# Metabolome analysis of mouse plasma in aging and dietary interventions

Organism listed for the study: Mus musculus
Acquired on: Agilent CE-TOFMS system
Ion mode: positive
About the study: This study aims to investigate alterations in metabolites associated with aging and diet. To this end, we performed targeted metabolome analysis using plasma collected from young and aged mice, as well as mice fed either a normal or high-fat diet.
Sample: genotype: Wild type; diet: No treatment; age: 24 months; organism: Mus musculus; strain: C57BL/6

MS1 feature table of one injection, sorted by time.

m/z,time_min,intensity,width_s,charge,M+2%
66.356,24.07,6.4e3,6,-,-
385.291,24.07,2.3e3,14,-,-
107.069,24.08,3.5e3,7,-,-
83.149,24.08,2.3e3,6,-,-
66.160,24.09,1.3e4,5,-,-
66.230,24.10,8.0e3,15,-,-
201.117,24.11,2.3e3,11,-,-
129.029,24.14,9.3e3,8,-,-
116.996,24.15,5.3e3,7,-,-
67.247,24.16,2.8e3,3,-,-
66.343,24.18,6.3e3,6,-,-
151.094,24.18,5.0e3,57,-,-
68.022,24.18,4.4e3,15,-,-
64.985,24.18,2.7e3,6,-,-
129.033,24.19,9.8e3,11,-,-
125.039,24.19,2.9e3,169,-,-
297.238,24.19,2.7e3,3,-,-
65.986,24.20,9.0e3,9,-,-
107.069,24.20,3.6e3,9,-,-
83.149,24.20,2.6e3,49,-,-
68.998,24.23,5.6e3,180,-,-
267.228,24.24,2.7e3,22,-,-
385.298,24.24,2.6e3,16,-,-
135.028,24.25,4.0e3,54,-,-
84.962,24.25,2.9e3,45,-,-
162.995,24.26,4.3e3,17,-,-
182.038,24.26,2.8e3,3,-,-
311.260,24.27,4.3e3,6,-,-
425.213,24.29,6.3e3,5,-,-
165.015,24.30,2.5e3,9,-,-
93.050,24.31,4.3e3,19,-,-
67.162,24.31,4.0e3,5,-,-
51.106,24.34,2.3e3,109,-,-
425.219,24.35,6.6e3,7,-,-
101.009,24.37,2.9e3,49,-,-
203.078,24.38,3.5e3,243,-,-
66.973,24.38,3.1e3,7,-,-
311.254,24.39,4.5e3,13,-,-
93.052,24.39,3.7e3,23,-,-
197.229,24.40,2.5e3,46,-,-
107.072,24.41,3.6e3,27,-,-
297.238,24.41,3.1e3,18,-,-
87.081,24.41,2.7e3,18,-,-
65.991,24.43,9.1e3,7,-,-
129.029,24.44,9.6e3,5,-,-
385.298,24.45,2.3e3,9,1,-
66.936,24.47,3.3e3,4,-,-
64.020,24.48,2.7e3,5,-,-
67.200,24.49,3.1e3,5,-,-
311.260,24.53,4.1e3,6,-,-
97.172,24.54,3.6e3,16,-,-
67.228,24.54,2.8e3,9,-,-
385.291,24.54,2.6e3,18,-,-
183.211,24.54,2.4e3,73,-,-
425.219,24.55,6.8e3,20,-,-
355.281,24.56,6.3e3,101,-,-
66.738,24.56,4.0e3,7,-,-
201.112,24.56,2.3e3,21,-,-
67.413,24.56,2.3e3,7,-,-
66.028,24.57,8.4e3,5,-,-
251.073,24.57,3.0e3,43,-,-
101.012,24.57,2.6e3,7,-,-
67.219,24.60,3.0e3,7,-,-
129.033,24.61,1.1e4,11,-,-
311.254,24.61,4.6e3,27,-,-
66.160,24.63,1.3e4,10,-,-
68.016,24.63,4.1e3,7,-,-
67.285,24.63,2.7e3,8,-,-
67.446,24.63,2.3e3,8,-,-
87.080,24.64,2.9e3,7,-,-
182.037,24.65,3.0e3,8,-,-
67.247,24.65,3.0e3,7,-,-
385.297,24.65,2.3e3,7,-,-
65.940,24.67,9.5e3,5,-,-
267.234,24.67,2.3e3,4,-,-
66.314,24.68,6.8e3,4,-,-
162.995,24.68,3.4e3,13,-,-
64.019,24.69,2.6e3,13,-,-
162.990,24.70,4.1e3,23,-,-
135.024,24.70,3.3e3,6,-,-
116.996,24.71,4.9e3,11,-,-
413.323,24.71,3.7e3,69,-,-
251.079,24.71,2.4e3,5,-,-
67.418,24.71,2.3e3,5,-,-
64.951,24.71,2.3e3,4,-,-
66.766,24.75,3.7e3,5,-,-
67.200,24.75,2.9e3,7,-,-
65.930,24.76,9.6e3,7,-,-
66.324,24.76,6.5e3,6,-,-
68.015,24.76,3.7e3,4,-,-
66.813,24.76,3.6e3,5,-,-
66.211,24.77,1.3e4,8,-,-
65.963,24.78,8.9e3,5,-,-
182.033,24.78,3.5e3,54,-,-
425.213,24.84,6.9e3,7,-,-
116.986,24.85,4.8e3,8,-,-
117.010,24.86,2.8e3,8,-,-
64.016,24.87,2.7e3,3,-,-
66.606,24.88,4.5e3,6,-,-
67.261,24.89,2.7e3,5,-,-
87.081,24.89,2.5e3,13,-,-
67.172,24.90,3.2e3,7,-,-
97.212,24.91,2.3e3,7,-,-
129.029,24.93,1.1e4,26,-,-
66.653,24.93,4.2e3,8,-,-
66.874,24.93,3.5e3,9,-,-
67.026,24.93,3.3e3,5,-,-
66.813,24.94,3.6e3,5,-,-
64.975,24.94,2.6e3,3,-,-
413.323,24.95,3.4e3,3,-,-
66.160,24.98,1.3e4,13,-,-
93.053,24.98,3.7e3,20,-,-
66.024,24.99,8.7e3,4,-,-
116.996,25.00,5.1e3,9,-,-
487.358,25.00,3.0e3,126,-,-
67.332,25.01,2.6e3,5,-,-
64.020,25.01,2.6e3,15,-,-
101.009,25.01,2.4e3,18,-,-
67.380,25.01,2.4e3,7,-,-
219.054,25.03,5.2e3,713,-,-
162.991,25.03,5.0e3,21,-,-
137.032,25.03,2.6e3,207,-,-
65.762,25.04,1.3e4,3,-,-
93.050,25.05,3.8e3,6,-,-
83.149,25.08,2.5e3,5,-,-
64.942,25.08,2.4e3,5,-,-
66.549,25.10,4.9e3,6,-,-
67.238,25.11,2.9e3,7,-,-
64.980,25.13,2.6e3,6,-,-
97.202,25.14,2.3e3,14,-,-
67.474,25.15,2.4e3,11,-,-
251.080,25.15,2.3e3,4,-,-
66.376,25.17,6.1e3,5,-,-
116.986,25.17,4.6e3,4,-,-
64.018,25.17,2.8e3,23,-,-
65.846,25.18,1.1e4,3,-,-
66.277,25.18,7.1e3,10,-,-
66.544,25.18,5.0e3,7,-,-
67.257,25.19,2.9e3,4,-,-
67.167,25.20,3.7e3,6,-,-
487.365,25.20,2.9e3,5,-,-
182.038,25.21,2.6e3,9,-,-
201.117,25.25,2.4e3,7,-,-
182.033,25.26,3.0e3,10,-,-
66.676,25.27,4.3e3,7,-,-
66.160,25.28,1.3e4,25,-,-
65.794,25.29,1.2e4,4,-,-
97.202,25.29,2.3e3,5,-,-
67.030,25.30,3.0e3,7,-,-
68.077,25.30,2.6e3,4,-,-
66.709,25.35,4.3e3,7,-,-
311.260,25.35,4.0e3,11,-,-
129.029,25.37,1.2e4,7,-,-
66.531,25.37,5.0e3,3,-,-
67.470,25.37,2.2e3,3,-,-
162.991,25.40,4.6e3,12,-,-
135.028,25.40,3.9e3,65,-,-
66.931,25.41,3.2e3,5,-,-
165.014,25.41,2.8e3,14,-,-
66.399,25.43,5.9e3,7,-,-
67.181,25.43,3.2e3,4,-,-
425.219,25.44,7.0e3,99,-,-
66.728,25.44,4.0e3,12,-,-
66.879,25.44,3.6e3,7,-,-
97.172,25.45,5.3e3,92,-,-
97.211,25.45,3.4e3,6,-,-
66.992,25.45,3.0e3,9,-,-
297.239,25.45,2.7e3,29,-,-
83.149,25.45,2.7e3,23,-,-
64.980,25.45,2.7e3,9,-,-
182.038,25.47,2.9e3,6,-,-
487.358,25.47,2.8e3,35,-,-
129.033,25.49,9.4e3,11,-,-
107.069,25.49,4.2e3,11,-,-
64.017,25.49,2.6e3,9,-,-
67.399,25.49,2.3e3,4,-,-
93.050,25.55,3.5e3,19,-,-
66.634,25.57,4.4e3,7,-,-
107.072,25.57,3.5e3,8,-,-
116.996,25.59,4.4e3,7,-,-
55.037,25.60,1.0e4,7,-,-
197.229,25.60,2.3e3,68,-,-
65.986,25.63,8.9e3,5,-,-
67.238,25.66,2.8e3,13,-,-
135.024,25.67,3.2e3,13,-,-
64.016,25.67,2.8e3,6,-,-
129.029,25.68,9.1e3,3,-,-
297.245,25.69,2.5e3,13,-,-
68.018,25.71,3.5e3,5,-,-
93.050,25.71,3.3e3,5,-,-
66.474,25.73,5.2e3,7,-,-
107.069,25.76,3.7e3,10,-,-
67.030,25.76,3.0e3,8,-,-
97.202,25.76,2.3e3,5,-,-
64.019,25.79,2.8e3,7,-,-
68.020,25.80,4.0e3,10,-,-
93.050,25.81,3.5e3,11,-,-
67.290,25.81,2.6e3,5,-,-
66.851,25.83,3.4e3,7,-,-
162.990,25.85,3.9e3,15,-,-
